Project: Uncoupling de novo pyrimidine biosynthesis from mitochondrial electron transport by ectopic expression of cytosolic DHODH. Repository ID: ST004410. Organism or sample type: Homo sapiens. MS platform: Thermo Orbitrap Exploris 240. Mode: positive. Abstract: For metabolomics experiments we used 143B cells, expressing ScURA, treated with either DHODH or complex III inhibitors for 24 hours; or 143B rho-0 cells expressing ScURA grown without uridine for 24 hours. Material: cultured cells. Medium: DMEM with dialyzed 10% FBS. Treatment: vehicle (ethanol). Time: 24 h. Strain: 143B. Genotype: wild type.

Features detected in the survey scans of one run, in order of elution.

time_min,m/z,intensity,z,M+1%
3.33,114.066,1.0e5,-,-
3.35,210.134,1.2e5,-,-
3.36,230.248,1.4e5,-,-
3.38,271.075,2.6e5,-,-
3.38,146.118,1.4e5,-,-
3.38,217.107,7.7e4,-,-
3.39,240.143,1.0e5,-,-
3.42,189.073,8.6e5,1,7
3.44,166.079,2.3e5,-,-
3.45,115.087,3.5e5,-,-
3.45,149.060,2.7e5,-,-
3.47,216.066,2.4e5,-,-
3.47,184.118,7.4e4,-,-
3.49,121.084,5.4e5,-,-
3.50,294.155,2.4e5,-,-
3.50,212.101,7.8e4,-,-
3.50,316.137,7.3e4,-,-
3.53,166.080,4.8e5,-,-
3.55,276.144,8.1e4,-,-
3.56,166.081,8.8e5,-,-
3.56,760.586,1.4e5,-,-
3.56,361.075,1.3e5,1,27
3.56,397.111,1.0e5,-,-
3.56,212.102,9.4e4,-,-
3.56,254.111,7.7e4,-,-
3.58,167.084,4.0e5,-,-
3.58,212.090,2.2e5,-,-
3.58,213.095,1.2e5,-,-
3.58,120.077,1.1e5,-,-
3.59,262.119,1.6e5,-,-
3.61,421.138,1.5e5,-,-
3.61,166.072,1.0e5,-,-
3.62,210.050,9.6e5,-,-
3.62,203.103,2.6e5,-,-
3.62,377.174,1.8e5,-,-
3.62,332.170,1.2e5,-,-
3.62,226.926,1.1e5,-,-
3.62,353.147,9.9e4,-,-
3.62,307.185,9.8e4,-,-
3.62,478.255,6.8e4,-,-
3.64,149.060,1.1e6,1,11
3.64,188.068,4.7e5,-,-
3.64,232.129,1.3e5,-,-
3.64,240.144,1.1e5,-,-
3.64,295.028,9.9e4,-,-
3.64,331.165,9.4e4,-,-
3.64,281.051,9.2e4,-,-
3.64,148.076,9.0e4,-,-
3.64,761.589,7.2e4,-,-
3.66,190.107,8.8e5,-,-
3.66,103.054,5.7e5,-,-
3.66,190.086,4.7e5,1,14
3.66,207.113,2.5e5,-,-
3.66,107.049,1.9e5,-,-
3.66,552.164,1.4e5,-,-
3.66,238.090,1.1e5,-,-
3.66,506.116,9.8e4,-,-
3.66,371.193,8.3e4,-,-
3.66,786.601,8.3e4,-,-
3.67,404.218,7.5e5,-,-
3.67,195.123,6.5e5,-,-
3.67,131.049,5.6e5,1,11
3.67,362.086,1.5e5,-,-
3.67,387.085,1.4e5,-,-
3.67,319.140,1.1e5,-,-
3.67,211.054,9.9e4,-,-
3.67,219.033,8.0e4,-,-
3.69,319.055,1.9e5,-,-
3.69,409.067,1.7e5,-,-
3.69,98.071,1.3e5,-,-
3.69,91.054,1.2e5,-,-
3.69,121.078,1.0e5,-,-
3.69,204.042,8.2e4,-,-
3.69,226.928,8.1e4,-,-
3.69,548.297,8.0e4,-,-
3.69,341.182,6.9e4,-,-
3.70,237.087,8.1e5,-,-
3.70,167.083,5.4e5,-,-
3.70,178.006,1.3e5,-,-
3.70,166.099,1.1e5,-,-
3.70,189.073,7.9e4,-,-
3.70,352.047,7.4e4,-,-
3.70,284.101,7.3e4,-,-
3.72,195.123,6.0e5,-,-
3.72,259.069,3.8e5,-,-
3.72,405.222,1.7e5,-,-
3.72,120.078,1.6e5,-,-
3.72,239.106,1.6e5,-,-
3.72,186.076,1.2e5,-,-
3.72,384.177,1.1e5,-,-
3.72,166.056,1.0e5,-,-
3.72,244.064,1.0e5,-,-
3.72,166.068,9.3e4,-,-
3.72,169.094,6.9e4,-,-
3.73,217.107,8.9e4,-,-
3.73,261.088,7.4e4,-,-
3.75,166.096,1.4e5,-,-
3.75,303.145,8.3e4,-,-
3.76,130.050,6.2e5,-,-
3.76,73.028,6.8e4,-,-
3.78,166.091,6.2e5,1,7
3.80,132.098,1.6e5,-,-
3.81,151.096,4.3e5,-,-
3.81,258.991,1.2e5,-,-
3.83,201.087,7.2e4,-,-
3.83,470.079,7.1e4,-,-
3.84,132.098,1.8e5,-,-
3.84,107.967,1.1e5,-,-
3.84,202.217,7.8e4,-,-
3.87,221.092,7.1e4,-,-
3.89,212.099,1.7e5,-,-
3.90,88.076,1.1e6,1,4
3.90,174.014,3.9e5,-,-
3.90,228.098,9.8e4,-,-
3.92,161.092,1.6e5,-,-
4.00,130.050,9.0e5,-,-
4.01,174.014,4.9e5,1,6
4.01,303.056,3.2e5,-,-
4.01,114.055,1.7e5,-,-
4.01,240.143,1.4e5,-,-
4.03,187.108,2.5e5,-,-
4.03,129.102,1.2e5,-,-
4.03,318.300,8.2e4,-,-
4.04,130.050,7.5e5,-,-
4.04,195.123,6.6e5,-,-
4.06,217.118,1.2e5,-,-
4.06,112.051,8.7e4,-,-
4.06,132.121,6.8e4,-,-
4.08,132.099,5.0e5,-,-
4.08,476.063,8.2e4,-,-
4.08,316.285,6.9e4,-,-
4.09,195.123,6.3e5,-,-
4.09,132.081,1.1e5,-,-
4.09,132.092,9.0e4,-,-
4.09,168.069,6.9e4,-,-
4.11,242.083,1.1e5,-,-
4.11,87.093,7.6e4,-,-
4.14,325.038,2.7e5,-,-
4.14,212.090,1.3e5,-,-
4.14,132.080,1.0e5,-,-
4.15,134.108,2.1e5,-,-
4.15,184.060,9.9e4,-,-
4.15,84.044,8.7e4,-,-
4.17,130.159,1.1e6,-,-
4.17,150.058,5.2e5,-,-
4.18,371.237,2.1e5,-,-
4.18,450.211,7.3e4,-,-
4.20,220.101,1.5e5,-,-
4.20,396.332,1.3e5,-,-
4.20,319.116,1.2e5,-,-
4.20,226.925,9.5e4,-,-
4.21,134.106,4.9e5,1,9
4.21,132.095,1.7e5,-,-
4.21,270.075,1.2e5,-,-
4.21,87.093,9.1e4,-,-
4.21,450.249,6.8e4,-,-
4.23,132.099,1.0e6,1,6
4.23,133.099,4.1e5,-,-
4.23,86.095,2.1e5,-,-
4.23,173.128,1.9e5,-,-
4.23,254.007,8.0e4,-,-
4.23,444.271,7.7e4,-,-
4.25,150.058,1.2e6,-,-
4.25,130.159,1.1e6,1,10
4.25,191.103,1.1e5,-,-
4.26,241.079,9.5e5,-,-
4.26,204.123,1.6e5,-,-
4.26,257.053,1.4e5,-,-
4.28,190.107,8.4e5,-,-
4.28,118.086,6.5e5,-,-
4.28,119.039,1.4e5,-,-
4.28,212.102,1.0e5,-,-
4.31,132.106,6.3e5,-,-
4.31,212.090,2.1e5,-,-
4.31,454.081,6.8e4,-,-
4.32,174.014,5.4e5,-,-
4.32,385.102,2.8e5,-,-
4.32,211.069,2.0e5,-,-
4.32,162.076,1.9e5,-,-
4.34,187.126,2.0e5,-,-
4.35,217.107,1.0e5,-,-
4.35,341.098,8.2e4,-,-
4.35,350.192,7.3e4,-,-
4.37,195.123,5.7e5,-,-
4.37,536.126,8.6e4,-,-
4.39,190.107,9.3e5,-,-
4.40,118.086,1.0e6,1,6
4.40,130.159,7.7e5,-,-
4.40,127.073,9.4e4,-,-
4.42,85.076,4.8e5,-,-
4.42,103.087,1.8e5,-,-
4.46,87.093,7.5e4,-,-
4.48,132.110,1.3e5,-,-
4.49,190.107,8.9e5,-,-
4.49,240.144,9.1e4,-,-
4.49,280.090,8.7e4,-,-
4.51,280.139,1.0e5,-,-
4.51,132.080,1.0e5,-,-
4.51,210.095,8.3e4,-,-
4.53,132.097,2.8e5,-,-
4.53,132.122,1.2e5,-,-
4.54,118.086,1.1e6,-,-
4.54,69.070,4.4e5,-,-
4.54,213.123,1.2e5,-,-
4.54,185.048,8.3e4,-,-
4.56,132.097,5.0e5,-,-
4.56,176.066,3.1e5,1,10
4.56,133.108,1.8e5,-,-
4.56,258.108,1.5e5,-,-
4.56,221.113,1.2e5,-,-
4.56,231.074,1.0e5,-,-
4.56,217.107,9.1e4,-,-
4.56,87.093,8.8e4,-,-
4.57,209.092,6.6e5,-,-
4.57,192.065,2.1e5,-,-
4.57,514.312,1.1e5,-,-
4.59,370.234,9.1e5,-,-
4.59,195.123,6.2e5,-,-
4.59,291.070,1.2e5,-,-
4.59,270.145,1.2e5,-,-
4.59,132.123,1.1e5,-,-
4.59,132.111,1.0e5,-,-
4.59,343.190,8.9e4,-,-
4.59,172.060,8.0e4,-,-
4.59,80.050,7.2e4,-,-
4.62,166.086,9.3e5,-,-
4.62,189.087,4.8e5,-,-
4.62,425.301,1.4e5,-,-
4.62,389.203,1.3e5,-,-
4.63,240.144,1.5e5,-,-
4.65,150.054,1.0e5,-,-
4.66,132.105,1.0e6,-,-
4.66,104.053,9.1e5,-,-
4.66,132.106,4.9e5,-,-
4.66,132.107,2.6e5,-,-
4.66,86.098,1.1e5,-,-
4.68,227.064,7.3e4,-,-
4.70,193.095,1.7e5,-,-
4.70,329.015,7.3e4,-,-
4.71,190.107,9.6e5,-,-
4.73,132.099,5.7e5,-,-
4.73,192.024,8.6e4,-,-
4.76,190.107,9.7e5,-,-
4.76,150.054,2.1e5,-,-
4.77,205.097,2.6e5,-,-
4.84,194.022,5.8e5,-,-
4.84,146.027,7.3e4,-,-
4.84,102.037,6.8e4,-,-
4.85,150.054,2.8e5,-,-
4.87,166.053,1.7e5,-,-
4.87,188.035,1.2e5,-,-
4.88,148.043,2.8e5,-,-
4.88,310.140,1.1e5,-,-
4.88,377.011,1.0e5,-,-
4.88,379.007,6.8e4,-,-
4.90,135.028,1.9e5,-,-
4.90,405.110,1.4e5,-,-
4.90,365.055,1.1e5,-,-
4.91,150.055,3.1e5,-,-
4.91,134.035,2.0e5,-,-
4.91,151.055,1.8e5,-,-
4.91,150.064,1.2e5,-,-
4.93,150.060,8.9e5,1,7
4.93,151.058,2.9e5,-,-
4.93,139.050,1.7e5,-,-
4.94,150.063,2.8e5,-,-
4.94,388.190,1.9e5,-,-
4.94,361.146,1.2e5,-,-
4.96,102.055,2.7e5,-,-
4.97,339.621,8.1e4,-,-
4.99,251.054,7.3e4,-,-
5.01,255.145,1.0e5,-,-
5.02,205.090,1.3e5,-,-
5.02,266.013,8.2e4,-,-
5.04,152.054,1.0e6,-,-
5.04,170.092,1.1e5,-,-
5.05,216.066,2.3e5,-,-
5.05,236.073,1.9e5,-,-
5.05,446.169,9.1e4,-,-
5.05,240.095,8.6e4,-,-
5.08,235.080,2.9e5,-,-
5.08,455.167,2.2e5,1,16
5.08,239.103,7.5e4,-,-
5.10,338.075,1.2e5,-,-
5.11,205.104,1.4e5,-,-
5.13,227.079,7.9e5,1,12
5.13,417.189,9.3e4,-,-
5.15,195.123,6.1e5,-,-
5.15,170.060,1.7e5,-,-
5.15,186.076,1.5e5,-,-
5.16,204.087,3.6e5,-,-
5.16,460.149,2.4e5,1,20
5.16,221.092,1.4e5,-,-
5.16,475.133,8.6e4,-,-
5.18,249.061,9.2e5,1,12
5.18,244.079,8.0e5,1,10
5.18,206.094,1.9e5,-,-
5.18,105.074,1.7e5,-,-
5.18,218.092,1.6e5,-,-
5.18,443.229,1.1e5,-,-
5.18,219.076,8.9e4,-,-
5.18,175.086,8.8e4,-,-
5.18,438.167,7.7e4,-,-
5.19,126.136,5.4e5,-,-
5.19,360.057,6.9e4,-,-
5.21,250.051,8.8e5,-,-
5.21,409.187,5.0e5,1,28
5.21,416.185,4.5e5,-,-
5.21,445.165,4.5e5,-,-
5.21,243.053,3.7e5,1,10
5.21,431.169,2.7e5,-,-
5.21,146.060,2.6e5,-,-
5.21,222.097,1.7e5,-,-
5.21,218.113,1.2e5,-,-
5.21,189.068,9.2e4,-,-
5.21,426.187,9.0e4,-,-
5.21,260.053,8.7e4,-,-
5.21,176.038,7.9e4,-,-
5.21,342.202,7.5e4,-,-
5.22,132.081,9.0e4,-,-
5.25,130.065,1.0e5,-,-
5.27,112.051,9.1e4,-,-
5.29,188.077,1.3e5,-,-
5.29,266.075,1.2e5,-,-
5.30,284.197,1.0e5,-,-
5.32,195.123,6.2e5,-,-
5.35,240.143,1.3e5,-,-
5.35,244.093,1.2e5,-,-
5.35,118.083,1.2e5,-,-
5.35,322.187,8.5e4,-,-
5.35,270.106,7.7e4,-,-
5.36,261.144,1.1e5,-,-
5.38,212.099,2.4e5,-,-
5.38,203.103,1.2e5,-,-
5.38,315.159,9.3e4,-,-
5.39,244.129,1.3e5,-,-
5.41,80.131,9.7e5,-,-
5.41,147.076,8.7e4,-,-
5.43,86.060,2.6e5,-,-
5.43,248.124,1.4e5,-,-
5.44,212.101,1.2e5,-,-
5.47,173.092,3.2e5,-,-
5.47,213.095,1.5e5,-,-
5.47,597.112,1.1e5,-,-
5.50,203.139,2.4e5,-,-
5.50,240.144,1.3e5,-,-
5.52,151.096,3.7e5,-,-
5.52,575.130,2.7e5,1,29
5.52,247.129,8.2e4,-,-
5.53,162.050,2.0e5,-,-
5.53,411.285,9.3e4,1,38
5.55,195.123,6.5e5,-,-
5.55,172.116,2.9e5,-,-
5.55,378.133,9.2e4,-,-
5.55,500.297,8.1e4,1,49
5.55,224.128,8.1e4,-,-
5.56,212.090,1.8e5,-,-
5.56,130.086,1.8e5,-,-
5.56,227.114,9.5e4,-,-
5.56,215.094,7.5e4,-,-
5.58,159.113,1.1e5,-,-
5.58,373.138,9.0e4,-,-
5.58,257.074,7.5e4,-,-
5.60,356.218,7.7e5,1,17
5.60,195.123,6.4e5,-,-
5.61,125.130,2.8e5,-,-
5.61,117.068,1.6e5,-,-
5.61,364.268,1.6e5,-,-
5.61,260.197,1.4e5,-,-
5.61,212.102,1.3e5,-,-
5.61,213.101,7.7e4,-,-
5.63,118.089,6.5e5,-,-
5.63,288.203,4.3e5,1,19
5.63,119.092,1.5e5,-,-
5.64,190.107,1.1e6,-,-
5.64,73.084,7.0e5,-,-
5.64,118.089,4.9e5,-,-
5.64,120.091,3.0e5,-,-
5.64,72.082,1.4e5,-,-
5.64,118.092,1.2e5,-,-
5.64,430.255,7.4e4,-,-
5.66,85.076,5.6e5,-,-
5.66,116.074,4.5e5,-,-
5.66,103.087,4.0e5,-,-
5.66,299.095,8.3e4,-,-
5.66,118.104,8.2e4,-,-
5.66,358.244,7.2e4,-,-
5.66,170.100,7.2e4,-,-
5.66,112.087,7.1e4,-,-
5.67,319.140,1.4e5,-,-
5.67,118.091,1.1e5,-,-
5.67,79.125,7.7e4,-,-
5.69,118.090,1.8e5,-,-
5.69,213.095,1.3e5,-,-
5.70,194.102,1.8e5,-,-
5.73,190.107,9.5e5,1,14
5.73,212.090,1.3e5,-,-
5.75,195.123,6.6e5,-,-
5.75,117.068,4.4e5,-,-
5.77,371.122,1.1e5,-,-
